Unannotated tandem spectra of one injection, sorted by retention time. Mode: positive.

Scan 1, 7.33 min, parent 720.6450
[691.479, 100]
[472.366, 65]
[498.380, 57]
[614.496, 43]
[461.371, 37]
[652.500, 35]
[460.365, 29]
[484.362, 28]
[390.238, 28]
[393.296, 27]
[144.097, 24]
[480.376, 22]
[161.067, 22]
[638.459, 20]
[377.325, 19]
[702.489, 17]
[462.564, 16]
[478.359, 16]
[616.489, 16]
[682.336, 15]
[467.231, 14]
[473.358, 14]
[643.204, 14]
[597.448, 13]
[706.674, 13]
[338.303, 13]
[454.350, 13]
[174.094, 12]
[236.150, 12]
[688.449, 12]
[459.347, 12]
[413.230, 11]
[445.233, 11]
[663.515, 11]
[678.521, 11]
[474.385, 11]

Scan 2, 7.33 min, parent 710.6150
[276.267, 100]
[277.273, 33]
[530.495, 21]
[259.240, 14]
[531.490, 13]
[474.383, 13]
[272.265, 12]
[532.501, 12]
[530.474, 12]
[336.260, 10]
[254.253, 9]
[277.249, 8]
[278.268, 7]
[262.257, 7]
[673.459, 7]
[708.584, 6]
[548.513, 5]
[334.146, 5]
[135.118, 5]
[283.168, 5]
[454.352, 5]
[671.384, 5]
[518.475, 5]
[334.162, 5]
[86.059, 5]
[260.243, 5]
[613.473, 5]
[294.283, 4]
[290.097, 4]
[123.114, 3]
[692.481, 3]
[149.134, 3]
[225.126, 3]
[392.167, 3]
[533.500, 3]
[279.189, 3]

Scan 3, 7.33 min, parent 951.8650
[353.226, 100]
[672.493, 57]
[354.233, 52]
[653.480, 38]
[93.069, 36]
[277.229, 35]
[341.169, 34]
[638.483, 34]
[265.241, 32]
[699.262, 29]
[531.369, 28]
[777.602, 28]
[614.498, 26]
[533.426, 25]
[706.536, 25]
[437.307, 23]
[324.113, 22]
[557.375, 22]
[627.528, 19]
[599.396, 18]
[674.206, 18]
[890.554, 18]
[249.145, 17]
[606.454, 17]
[667.431, 17]
[918.646, 16]
[759.588, 16]
[319.224, 16]
[296.167, 15]
[446.299, 15]
[570.371, 15]
[673.460, 15]
[149.132, 14]
[947.811, 14]
[949.680, 14]
[366.084, 13]

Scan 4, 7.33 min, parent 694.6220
[460.364, 100]
[339.312, 35]
[347.216, 29]
[461.360, 23]
[679.453, 23]
[530.299, 23]
[640.601, 19]
[260.104, 17]
[525.427, 17]
[261.215, 16]
[300.127, 16]
[499.367, 15]
[343.226, 12]
[173.125, 11]
[225.159, 11]
[318.162, 11]
[525.556, 11]
[125.101, 10]
[136.125, 10]
[86.096, 10]
[452.332, 10]
[661.488, 10]
[678.617, 10]
[71.087, 9]
[175.146, 9]
[180.093, 9]
[400.227, 9]
[443.371, 9]
[305.015, 9]
[366.328, 9]
[470.348, 9]
[624.579, 9]
[677.472, 8]
[198.070, 8]
[204.080, 8]
[335.249, 8]

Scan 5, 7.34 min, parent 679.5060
[337.275, 100]
[639.963, 99]
[557.365, 80]
[679.505, 75]
[566.357, 58]
[648.483, 56]
[501.136, 53]
[356.174, 49]
[621.452, 46]
[93.072, 45]
[664.447, 45]
[277.147, 38]
[283.264, 36]
[191.146, 35]
[369.275, 35]
[217.047, 34]
[660.523, 34]
[307.108, 32]
[295.176, 31]
[663.560, 31]
[612.411, 30]
[278.193, 28]
[583.403, 28]
[399.201, 27]
[652.535, 27]
[163.141, 24]
[174.141, 24]
[237.148, 24]
[284.263, 24]
[299.175, 24]
[323.224, 24]
[639.423, 23]
[155.091, 23]
[453.328, 23]
[641.434, 23]
[249.165, 22]

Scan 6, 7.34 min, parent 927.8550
[581.272, 100]
[633.500, 87]
[183.089, 64]
[149.134, 60]
[611.457, 58]
[177.129, 57]
[599.510, 51]
[281.063, 49]
[201.157, 47]
[566.323, 45]
[908.747, 45]
[241.192, 43]
[381.319, 41]
[615.496, 41]
[734.495, 41]
[737.638, 38]
[552.474, 36]
[574.507, 36]
[625.276, 36]
[632.490, 36]
[910.691, 36]
[277.224, 34]
[631.500, 34]
[171.103, 32]
[261.221, 32]
[334.241, 32]
[523.196, 32]
[608.456, 32]
[647.522, 32]
[686.503, 32]
[909.768, 32]
[595.441, 30]
[498.378, 28]
[647.460, 28]
[792.626, 28]
[353.210, 28]

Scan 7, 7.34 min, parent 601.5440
[95.086, 100]
[207.120, 69]
[81.067, 65]
[172.096, 61]
[175.149, 57]
[247.245, 56]
[585.424, 54]
[233.184, 43]
[509.483, 41]
[294.138, 39]
[488.322, 39]
[552.431, 39]
[242.159, 35]
[583.233, 35]
[555.389, 33]
[371.235, 31]
[397.266, 31]
[177.162, 30]
[299.153, 30]
[328.120, 28]
[530.387, 28]
[547.383, 28]
[245.224, 27]
[362.178, 26]
[211.146, 24]
[480.296, 24]

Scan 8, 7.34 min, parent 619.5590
[91.053, 100]
[474.378, 82]
[574.364, 66]
[334.218, 52]
[446.376, 52]
[572.400, 52]
[235.151, 52]
[244.205, 51]
[94.071, 48]
[205.126, 48]
[218.126, 41]
[335.257, 39]
[360.303, 39]
[528.480, 39]
[563.536, 39]
[601.424, 39]
[294.192, 38]
[546.491, 38]
[581.428, 38]
[602.524, 38]
[264.278, 38]
[57.067, 36]
[245.222, 36]
[249.159, 36]
[586.227, 36]
[576.415, 34]
[179.063, 33]
[222.054, 33]
[580.455, 33]
[133.105, 31]
[183.071, 31]
[253.118, 31]
[380.277, 31]
[601.514, 30]

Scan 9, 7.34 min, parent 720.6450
[691.464, 100]
[472.365, 87]
[454.354, 50]
[614.471, 41]
[268.045, 37]
[396.259, 37]
[470.325, 35]
[692.709, 34]
[485.367, 34]
[466.346, 32]
[680.432, 28]
[691.501, 26]
[466.364, 26]
[184.080, 26]
[613.484, 26]
[236.146, 21]
[305.093, 21]
[347.196, 21]
[353.250, 21]
[691.391, 21]
[324.187, 20]
[614.499, 20]
[486.379, 19]
[680.460, 19]
[353.142, 18]
[393.251, 16]
[442.369, 16]
[615.492, 16]
[645.433, 16]
[652.469, 16]
[703.553, 16]
[718.524, 16]
[473.364, 15]
[496.381, 15]
[678.443, 15]
[703.467, 15]

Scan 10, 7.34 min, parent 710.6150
[276.268, 100]
[530.491, 47]
[669.478, 35]
[276.255, 29]
[277.273, 24]
[531.481, 23]
[338.311, 19]
[532.502, 19]
[294.277, 19]
[433.204, 18]
[259.241, 14]
[578.399, 13]
[79.055, 12]
[474.375, 10]
[531.496, 10]
[460.368, 9]
[668.466, 8]
[548.502, 8]
[656.617, 7]
[531.152, 7]
[708.510, 6]
[310.268, 6]
[692.668, 5]
[272.251, 5]
[380.309, 5]
[670.477, 5]
[96.078, 5]
[339.070, 5]
[677.660, 5]
[284.249, 4]
[379.321, 4]
[673.459, 4]
[506.398, 4]
[621.046, 4]
[708.558, 4]
[107.075, 4]

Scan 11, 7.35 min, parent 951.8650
[671.471, 100]
[165.127, 50]
[255.211, 43]
[162.112, 36]
[824.597, 29]
[421.346, 25]
[670.443, 24]
[577.342, 20]
[613.449, 20]
[261.229, 20]
[674.512, 18]
[891.604, 18]
[249.160, 17]
[734.686, 17]
[657.516, 16]
[467.375, 14]
[755.592, 14]
[335.222, 14]
[599.492, 14]
[618.501, 14]
[905.632, 13]
[353.213, 12]
[949.722, 12]
[267.175, 12]
[674.473, 11]
[790.568, 11]
[535.401, 11]
[491.355, 10]
[663.527, 10]
[672.497, 10]
[673.516, 10]
[935.540, 10]
[935.744, 10]
[573.320, 10]

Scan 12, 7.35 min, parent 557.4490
[185.098, 100]
[175.090, 98]
[542.432, 82]
[217.100, 72]
[497.401, 64]
[412.176, 61]
[158.057, 53]
[145.063, 51]
[280.157, 51]
[121.106, 49]
[172.090, 45]
[104.063, 38]
[200.149, 38]
[204.065, 36]
[242.095, 35]
[250.126, 35]
[200.047, 34]
[540.404, 34]
[193.098, 33]
[350.249, 33]
[519.359, 33]
[530.304, 33]
[277.161, 30]
[503.449, 28]
[271.148, 27]
[325.264, 26]
[513.406, 26]
[307.249, 26]
[321.219, 25]
[174.058, 25]
[176.089, 24]
[311.247, 24]
[443.357, 24]
[477.338, 24]
[203.107, 23]
[226.172, 23]

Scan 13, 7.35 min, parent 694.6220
[243.212, 100]
[261.223, 54]
[442.347, 52]
[174.096, 51]
[317.135, 48]
[558.446, 43]
[676.591, 43]
[236.146, 41]
[121.098, 41]
[285.201, 40]
[609.223, 40]
[452.338, 39]
[399.201, 38]
[665.495, 38]
[678.634, 38]
[504.366, 36]
[693.028, 36]
[307.151, 35]
[309.261, 32]
[473.335, 32]
[650.508, 32]
[618.509, 30]
[168.093, 29]
[139.080, 27]
[292.171, 27]
[389.132, 27]
[409.252, 27]
[676.643, 27]
[273.218, 25]
[325.357, 25]
[339.267, 25]
[416.320, 25]
[192.069, 25]
[582.340, 24]
[613.497, 24]
[675.503, 24]

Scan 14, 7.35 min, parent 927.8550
[550.315, 100]
[529.709, 98]
[266.248, 95]
[599.511, 95]
[769.527, 87]
[891.615, 80]
[549.429, 77]
[614.466, 77]
[910.736, 67]
[251.130, 54]
[247.086, 46]
[769.589, 41]
[310.021, 38]
[615.484, 38]
[357.070, 36]
[118.087, 34]
[613.482, 34]
[883.384, 34]
[600.492, 30]
[91.057, 29]
[204.149, 28]
[859.919, 28]
[137.131, 26]
[358.236, 26]
[696.500, 26]
[895.647, 26]
[338.140, 25]
[555.268, 25]
[584.434, 25]
[764.586, 25]
[771.341, 25]
[800.784, 25]
[560.337, 23]
[671.526, 23]
[879.593, 23]
[925.685, 23]

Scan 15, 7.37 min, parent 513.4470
[160.076, 100]
[496.416, 14]
[161.078, 5]
[497.417, 4]
[354.375, 3]
[380.377, 3]

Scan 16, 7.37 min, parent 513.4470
[160.075, 100]
[513.441, 20]
[496.414, 15]
[161.078, 10]
[497.412, 4]
[354.374, 3]

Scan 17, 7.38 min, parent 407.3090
[375.305, 100]
[249.169, 31]
[282.197, 29]
[291.210, 24]
[251.186, 13]
[229.156, 12]
[149.110, 11]
[305.226, 11]
[251.171, 10]
[376.320, 10]
[327.269, 9]
[171.115, 9]
[335.259, 9]
[349.297, 8]
[208.121, 8]
[237.158, 8]
[257.196, 8]
[252.179, 8]
[183.121, 8]
[161.131, 7]
[173.125, 7]
[281.182, 7]
[210.139, 7]
[263.171, 7]
[283.199, 7]
[243.181, 6]
[349.275, 6]
[81.067, 6]
[137.129, 6]
[339.223, 6]
[296.245, 6]
[367.290, 6]
[155.090, 5]
[213.159, 5]
[255.213, 5]
[309.076, 5]

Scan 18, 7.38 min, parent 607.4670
[589.420, 100]
[277.158, 90]
[295.170, 90]
[279.177, 54]
[557.390, 47]
[591.511, 45]
[590.422, 39]
[281.189, 37]
[145.068, 36]
[207.117, 32]
[249.163, 32]
[309.184, 31]
[575.413, 31]
[221.131, 30]
[149.097, 27]
[278.170, 27]
[250.133, 24]
[529.398, 23]
[559.410, 23]
[277.179, 23]
[219.115, 22]
[185.095, 22]
[169.120, 21]
[221.101, 21]
[229.164, 20]
[251.142, 20]
[187.106, 20]
[145.099, 19]
[224.111, 19]
[591.439, 19]
[129.066, 19]
[558.395, 18]
[311.195, 18]
[160.118, 17]
[349.271, 17]
[225.151, 17]

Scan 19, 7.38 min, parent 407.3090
[375.305, 100]
[197.130, 34]
[251.179, 22]
[185.134, 17]
[291.207, 17]
[173.133, 17]
[250.161, 12]
[336.279, 12]
[209.128, 12]
[282.198, 11]
[251.195, 11]
[377.311, 10]
[200.152, 10]
[252.185, 9]
[249.171, 8]
[237.164, 8]
[283.201, 8]
[277.198, 8]
[324.241, 8]
[111.077, 8]
[365.290, 8]
[335.277, 7]
[211.150, 7]
[376.321, 7]
[349.290, 7]
[123.116, 7]
[292.215, 7]
[210.144, 7]
[213.165, 7]
[323.237, 6]
[249.159, 6]
[107.087, 6]
[158.104, 6]
[229.161, 6]
[255.205, 5]
[141.078, 5]

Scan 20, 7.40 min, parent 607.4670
[277.162, 100]
[145.065, 81]
[295.166, 51]
[589.425, 46]
[279.171, 44]
[355.059, 44]
[557.405, 40]
[569.425, 39]
[235.154, 33]
[589.483, 30]
[156.090, 29]
[249.123, 28]
[221.088, 27]
[575.419, 26]
[210.140, 26]
[249.158, 26]
[221.150, 25]
[175.076, 25]
[131.090, 24]
[309.168, 23]
[235.112, 23]
[249.136, 22]
[584.389, 22]
[135.078, 21]
[241.157, 20]
[575.392, 19]
[281.190, 19]
[590.427, 19]
[242.156, 19]
[310.187, 19]
[251.144, 19]
[240.150, 19]
[267.017, 18]
[147.082, 18]
[223.151, 18]
[516.414, 18]

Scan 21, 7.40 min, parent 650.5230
[582.452, 100]
[583.451, 39]
[584.454, 12]
[528.333, 8]
[583.485, 6]
[385.931, 5]
[584.429, 3]
[566.314, 3]
[557.676, 3]
[255.172, 2]
[459.759, 2]
[454.261, 2]
[227.140, 2]
[253.195, 2]
[443.290, 2]
[511.322, 2]
[591.458, 2]

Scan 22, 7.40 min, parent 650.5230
[582.447, 100]
[583.453, 25]
[584.463, 10]
[585.413, 5]
[309.107, 4]
[101.059, 3]
[583.502, 2]
[554.449, 2]

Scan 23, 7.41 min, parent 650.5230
[582.452, 100]
[583.451, 46]
[584.462, 15]
[311.177, 7]
[308.201, 3]
[283.213, 3]
[583.490, 3]
[138.091, 3]
[187.159, 3]
[224.146, 3]
[204.128, 2]
[354.324, 2]
[586.413, 2]
[335.201, 2]
[129.065, 2]

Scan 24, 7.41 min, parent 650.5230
[582.451, 100]
[583.449, 48]
[584.448, 7]
[582.410, 5]
[309.271, 3]
[360.203, 3]
[237.122, 2]
[307.249, 2]
[174.142, 2]

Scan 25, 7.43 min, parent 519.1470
[281.049, 100]
[326.964, 31]
[282.054, 16]
[147.061, 15]
[415.041, 13]
[221.086, 11]
[300.044, 10]
[327.966, 8]
[281.315, 7]
[283.058, 6]
[207.031, 6]
[147.071, 6]
[298.072, 5]
[485.422, 5]
[149.046, 4]
[416.038, 4]
[226.046, 4]
[268.134, 4]
[341.016, 4]
[265.012, 4]
[149.064, 3]
[283.114, 3]
[400.185, 2]
[405.993, 2]
[283.044, 2]
[417.019, 2]
[477.341, 2]
[135.076, 2]
[254.075, 2]

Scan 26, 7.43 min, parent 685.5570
[617.392, 100]
[349.235, 72]
[282.283, 40]
[457.251, 34]
[655.385, 34]
[413.339, 29]
[375.264, 28]
[283.284, 26]
[271.125, 25]
[252.096, 24]
[301.287, 23]
[646.502, 22]
[140.068, 22]
[293.223, 21]
[651.638, 20]
[639.537, 17]
[639.501, 16]
[668.669, 16]
[282.267, 16]
[666.643, 15]
[646.478, 15]
[390.295, 14]
[248.164, 13]
[290.125, 13]
[390.247, 13]
[459.309, 13]
[624.626, 13]
[406.254, 13]
[451.334, 13]
[648.631, 13]
[668.445, 13]
[222.146, 12]
[283.158, 12]
[385.388, 12]
[405.251, 12]
[660.511, 12]

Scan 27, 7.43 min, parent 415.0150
[326.965, 100]
[327.963, 23]
[328.965, 23]
[176.071, 13]
[95.047, 13]
[332.261, 12]
[95.088, 10]
[137.098, 10]
[384.153, 10]
[155.086, 9]
[161.102, 9]
[149.130, 9]
[298.167, 9]
[162.028, 8]
[275.114, 8]
[158.067, 7]
[162.042, 7]
[188.114, 7]
[295.172, 7]
[270.949, 6]
[160.126, 6]
[173.836, 6]
[413.364, 5]
[316.082, 5]
[400.245, 5]
[401.000, 5]
[214.136, 4]
[399.011, 4]
[328.947, 4]
[299.159, 4]
[305.085, 4]
[330.092, 4]
[397.126, 4]
[248.173, 4]

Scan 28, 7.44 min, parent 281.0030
[254.159, 100]
[239.179, 82]
[119.083, 76]
[187.150, 54]
[81.071, 54]
[266.996, 51]
[189.174, 47]
[199.120, 47]
[202.046, 47]
[181.099, 41]
[209.130, 39]
[228.177, 39]
[79.056, 35]
[208.196, 33]
[249.163, 29]
[266.027, 29]
[147.113, 29]
[253.134, 27]
[109.112, 25]
[187.140, 13]

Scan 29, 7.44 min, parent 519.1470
[281.052, 100]
[415.038, 31]
[326.966, 29]
[221.086, 21]
[341.016, 19]
[283.046, 15]
[147.067, 15]
[416.042, 14]
[282.047, 13]
[73.045, 12]
[282.062, 12]
[328.961, 11]
[148.066, 10]
[207.025, 8]
[223.064, 7]
[483.388, 7]
[264.265, 6]
[149.047, 6]
[280.099, 5]
[289.250, 4]
[342.025, 4]
[327.957, 4]
[341.185, 4]
[490.444, 4]
[327.981, 4]
[393.194, 4]
[207.041, 4]
[393.214, 3]
[392.196, 3]
[209.153, 3]
[430.074, 3]
[461.454, 3]
[208.037, 3]
[264.993, 3]
[266.152, 3]
[501.291, 3]

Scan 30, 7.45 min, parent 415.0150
[326.966, 100]
[327.968, 40]
[397.134, 33]
[328.961, 22]
[158.054, 18]
[415.013, 11]
[98.961, 9]
[336.171, 9]
[397.119, 8]
[265.062, 7]
[319.158, 7]
[399.991, 6]
[330.955, 6]
[327.091, 6]
[353.287, 5]
[281.157, 5]
[399.002, 5]
[413.322, 5]
[329.941, 4]
[213.170, 4]
[136.066, 4]
[327.943, 4]

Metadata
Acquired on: Xevo TQ MS
Run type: blank
Project: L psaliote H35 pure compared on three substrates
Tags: Hyperparasite fungi
